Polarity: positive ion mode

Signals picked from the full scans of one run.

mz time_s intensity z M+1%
276.181 124 7.0e3 - -
335.431 124 6.9e3 2 27
330.928 124 6.8e3 2 28
502.250 124 4.7e3 - -
481.209 124 4.1e3 2 41
432.217 124 3.6e3 2 43
405.158 125 1.9e4 1 20
361.170 125 8.3e3 - -
340.073 125 6.5e3 - -
222.055 125 4.8e3 - -
176.071 125 3.3e3 - -
273.951 126 8.9e3 - -
300.688 126 4.7e3 - -
302.194 126 6.3e3 1 19
257.975 126 6.1e3 - -
375.872 126 5.3e3 - -
510.253 126 3.6e3 1 36
331.133 126 3.5e3 - -
195.122 127 9.2e3 - -
220.117 127 8.2e3 - -
448.238 127 4.5e3 - -
481.245 127 3.9e3 - -
117.039 127 3.5e3 - -
233.077 127 6.3e3 - -
393.230 127 1.2e4 2 44
443.711 127 3.4e3 - -
480.134 127 3.3e3 2 45
449.208 127 4.3e3 - -
399.550 127 3.4e3 3 70
382.159 128 7.6e3 - -
377.689 128 5.6e3 2 47
425.124 128 5.6e3 - -
174.077 128 4.5e3 - -
544.773 128 3.4e3 - -
252.071 128 7.1e3 - -
327.159 128 6.8e3 2 38
302.688 128 4.5e3 2 44
301.699 128 3.5e3 - -
258.097 128 1.8e4 1 13
70.013 128 5.6e3 - -
413.699 128 5.1e3 - -
425.176 129 9.3e3 - -
540.241 129 5.6e3 2 43
284.119 129 4.4e3 - -
521.270 129 2.2e4 2 48
407.212 129 1.4e4 2 34
360.499 129 1.1e4 3 48
344.683 129 1.0e4 1 11
283.788 129 8.9e3 - -
345.248 129 8.8e3 1 19
461.249 129 7.7e3 1 23
315.533 129 4.9e3 3 37
450.265 129 4.5e3 - -
515.356 129 4.3e3 - -
236.999 129 4.3e3 - -
465.561 129 4.1e3 - -
201.122 130 4.8e3 - -
533.327 130 8.7e3 - -
126.990 130 4.9e3 - -
267.169 130 1.7e4 - -
333.212 130 1.2e4 1 17
506.463 130 6.8e3 - -
286.144 130 6.5e3 - -
218.151 130 6.4e3 - -
506.260 130 5.2e3 - -
632.822 130 4.1e3 2 48
236.995 130 4.0e3 - -
173.128 130 3.8e3 - -
435.695 130 3.7e3 - -
390.205 131 1.2e4 3 61
209.127 131 8.0e3 - -
176.554 131 4.6e3 - -
218.974 131 4.6e3 - -
218.977 131 4.7e3 - -
173.928 131 3.3e3 - -
355.671 131 5.6e3 2 45
284.168 132 7.0e3 - -
378.552 132 3.4e3 - -
384.556 132 8.8e3 3 61
207.110 132 8.8e3 - -
257.975 132 5.8e3 - -
139.018 132 9.2e3 - -
279.092 132 7.0e3 - -
118.122 132 6.1e3 - -
395.182 132 1.4e4 - -
422.218 132 5.1e3 2 35
543.278 132 3.4e3 - -
402.189 133 1.0e4 2 42
262.130 133 2.1e4 - -
334.159 133 1.9e4 - -
446.260 133 1.2e4 - -
402.185 133 1.1e4 2 38
593.327 133 1.0e4 1 30
419.702 133 5.3e3 - -
316.643 133 3.3e3 - -
630.347 133 2.2e4 1 34
373.199 133 1.2e4 1 13
356.205 134 1.8e4 2 39
213.159 134 1.1e4 - -
376.197 134 8.6e3 2 38
334.651 134 6.3e3 - -
392.171 134 5.8e3 2 37
388.150 134 5.4e3 2 44
185.164 134 5.3e3 - -
365.557 134 5.3e3 - -
365.908 134 4.8e3 - -
345.714 134 4.4e3 - -
767.359 134 3.9e3 - -
430.229 134 1.0e4 1 22
472.754 134 4.3e3 2 55
442.722 134 3.9e3 - -
413.197 134 3.6e3 - -
391.190 134 1.8e4 2 40
455.217 134 6.8e3 - -
600.803 134 4.3e3 2 42
410.166 134 4.2e3 - -
600.548 134 3.9e3 2 82
273.778 134 3.6e3 - -
606.312 135 3.5e3 2 73
426.708 135 1.0e4 2 40
420.257 135 7.7e3 - -
218.151 135 6.1e3 - -
380.207 135 3.5e3 - -
266.648 135 9.1e3 - -
532.288 135 6.2e3 - -
390.212 135 5.4e3 - -
466.216 136 4.1e3 - -
364.717 136 5.5e3 - -
270.191 136 4.5e3 - -
368.216 136 4.2e3 - -
364.968 136 3.7e3 - -
373.722 136 1.6e4 2 44
330.825 136 1.0e4 - -
462.727 136 9.9e3 2 32
495.733 136 8.3e3 2 52
321.140 136 6.7e3 - -
229.152 136 6.5e3 - -
502.253 136 5.7e3 - -
251.626 136 5.4e3 - -
428.261 136 4.8e3 - -
303.501 136 4.2e3 3 52
575.276 136 4.0e3 - -
392.698 136 4.0e3 - -
312.506 136 3.9e3 - -
481.200 136 3.7e3 2 54
487.324 136 3.7e3 - -
487.749 136 3.6e3 2 67
304.180 136 3.4e3 - -
214.633 136 3.4e3 - -
181.072 137 5.9e3 - -
147.034 137 3.7e3 - -
255.945 137 1.2e4 - -
313.082 137 9.1e3 - -
272.933 137 6.9e3 - -
190.033 137 5.2e3 - -
366.194 137 4.7e3 - -
555.794 137 4.3e3 2 58
353.023 137 3.4e3 - -
446.260 137 1.3e4 1 21
359.657 137 7.1e3 2 32
680.355 137 4.2e3 - -
561.275 137 3.4e3 2 37
257.975 138 5.5e3 - -
618.296 138 5.5e3 - -
372.711 138 3.3e3 - -
239.149 138 1.1e4 - -
236.999 138 4.5e3 - -
255.942 138 1.2e4 - -
345.150 138 1.0e4 - -
231.590 138 8.0e3 - -
408.733 138 6.8e3 1 33
284.119 138 5.7e3 - -
230.141 138 4.8e3 - -
330.199 138 3.3e3 - -
298.096 138 9.7e3 - -
230.138 138 4.5e3 - -
592.513 138 4.3e3 - -
566.258 138 4.3e3 - -
136.062 138 4.1e3 - -
592.714 138 3.9e3 - -
375.183 138 3.9e3 - -
428.222 138 3.7e3 3 65
443.763 139 7.0e3 2 45
641.832 139 3.4e3 - -
89.507 139 3.3e3 - -
356.193 139 4.5e3 - -
168.024 139 3.5e3 - -
447.992 139 1.5e4 2 41
448.245 139 1.4e4 - -
346.222 139 1.1e4 1 17
348.177 139 1.0e4 - -
596.987 139 9.8e3 3 107
629.356 139 8.2e3 1 32
460.728 139 4.9e3 - -
615.528 139 4.4e3 - -
525.942 139 4.1e3 - -
448.240 140 1.1e4 - -
289.049 140 1.0e4 - -
615.127 140 8.9e3 - -
615.326 140 7.5e3 - -
